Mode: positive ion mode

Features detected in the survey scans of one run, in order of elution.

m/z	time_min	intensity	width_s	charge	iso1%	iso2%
143.958	0.16	3.4e1	8	-	-	-
143.960	0.21	3.6e1	7	-	-	-
186.956	0.22	4.1e1	17	-	-	-
117.934	0.30	3.4e1	13	-	-	-
143.958	0.37	3.9e1	27	-	-	-
117.935	0.43	3.4e1	18	-	-	-
186.956	0.51	3.2e1	16	-	-	-
118.940	0.64	3.9e1	5	-	-	-
145.930	0.64	3.4e1	9	-	-	-
151.033	0.71	1.6e2	5	-	-	-
201.973	0.71	1.5e2	3	-	-	-
183.962	0.71	1.3e2	3	-	-	-
123.041	0.71	7.7e1	4	-	-	-
133.000	0.71	6.4e1	4	-	-	-
263.929	0.71	5.5e1	3	-	-	-
297.941	0.71	4.2e1	3	-	-	-
416.878	0.71	3.9e1	4	-	-	-
544.862	0.71	3.3e1	3	-	-	-
268.944	0.72	1.7e2	4	-	-	-
426.893	0.72	1.7e2	3	-	-	-
202.969	0.72	1.6e2	3	-	-	-
654.849	0.72	1.6e2	3	1	60	86
410.917	0.72	1.6e2	3	-	-	-
184.959	0.72	1.4e2	3	-	-	-
540.875	0.72	1.3e2	3	-	-	-
526.898	0.72	1.2e2	3	-	-	-
214.914	0.72	1.1e2	3	-	-	-
524.894	0.72	1.1e2	3	-	-	-
110.265	0.72	1.0e2	3	-	-	-
270.943	0.72	9.4e1	3	1	26	24
525.896	0.72	9.0e1	3	-	-	-
385.914	0.72	9.0e1	3	-	-	-
296.939	0.72	8.7e1	3	-	-	-
100.023	0.72	8.5e1	5	1	14	-
427.892	0.72	8.1e1	4	-	-	-
269.945	0.72	8.0e1	3	-	-	-
556.844	0.72	7.8e1	3	1	51	-
386.912	0.72	6.7e1	3	-	-	-
658.854	0.72	6.2e1	2	-	-	-
110.311	0.72	5.9e1	3	-	-	-
610.886	0.72	5.7e1	3	-	-	-
671.826	0.72	5.7e1	2	-	-	-
328.895	0.72	5.6e1	3	-	-	-
298.939	0.72	5.3e1	4	-	-	-
399.899	0.72	4.8e1	3	-	-	-
612.876	0.72	4.8e1	2	-	-	-
543.861	0.72	4.8e1	3	-	-	-
115.988	0.72	4.2e1	4	-	-	-
443.869	0.72	3.6e1	3	-	-	-
185.962	0.72	3.4e1	4	-	-	-
312.915	0.73	1.3e2	4	-	-	-
383.920	0.73	1.1e2	3	-	-	-
428.894	0.73	9.3e1	3	-	-	-
411.917	0.73	9.3e1	3	-	-	-
542.871	0.73	7.2e1	4	-	-	-
672.821	0.73	6.0e1	3	-	-	-
216.949	0.73	5.5e1	4	-	-	-
468.874	0.73	3.6e1	3	-	-	-
152.035	0.73	3.3e1	4	-	-	-
125.986	0.74	1.4e2	3	-	-	-
291.847	0.78	1.4e2	2	-	-	-
1060.419	0.79	1.6e2	2	-	-	-
294.840	0.79	1.3e2	2	-	-	-
348.776	0.83	1.2e2	4	-	-	-
131.053	0.84	1.2e2	3	-	-	-
275.843	0.84	1.1e2	2	-	-	-
448.752	0.84	8.2e1	2	-	-	-
133.059	0.84	7.2e1	4	-	-	-
176.893	0.84	5.6e1	4	-	-	-
285.013	0.85	4.0e1	5	-	-	-
106.050	0.85	3.6e1	12	-	-	-
134.047	0.85	3.2e1	2	-	-	-
105.111	0.85	1.0e2	4	-	-	-
102.055	0.85	7.8e1	4	-	-	-
120.064	0.86	5.3e1	4	-	-	-
219.023	0.87	1.2e2	4	-	-	-
404.999	0.87	5.0e1	4	-	-	-
160.078	0.87	3.4e1	3	-	-	-
301.038	0.89	1.3e2	3	-	-	-
605.012	0.89	6.3e1	4	-	-	-
353.076	0.90	1.5e2	2	-	-	-
191.101	0.91	7.0e1	2	-	-	-
235.086	0.91	4.6e1	6	-	-	-
148.062	0.92	1.7e2	4	-	-	-
343.121	0.92	8.1e1	3	-	-	-
235.089	0.92	5.2e1	3	-	-	-
570.103	0.93	1.7e2	3	-	-	-
536.022	0.93	1.5e2	2	-	-	-
517.217	0.93	1.3e2	3	-	-	-
475.163	0.93	1.3e2	2	-	-	-
441.091	0.93	1.3e2	3	-	-	-
127.037	0.93	1.2e2	3	-	-	-
176.107	0.93	1.2e2	4	-	-	-
145.048	0.93	1.1e2	3	-	-	-
782.133	0.93	1.0e2	2	-	-	-
683.131	0.93	9.9e1	4	-	-	-
557.105	0.93	7.5e1	4	-	-	-
365.088	0.93	7.3e1	4	-	-	-
163.056	0.93	7.2e1	3	-	-	-
599.124	0.93	7.0e1	3	-	-	-
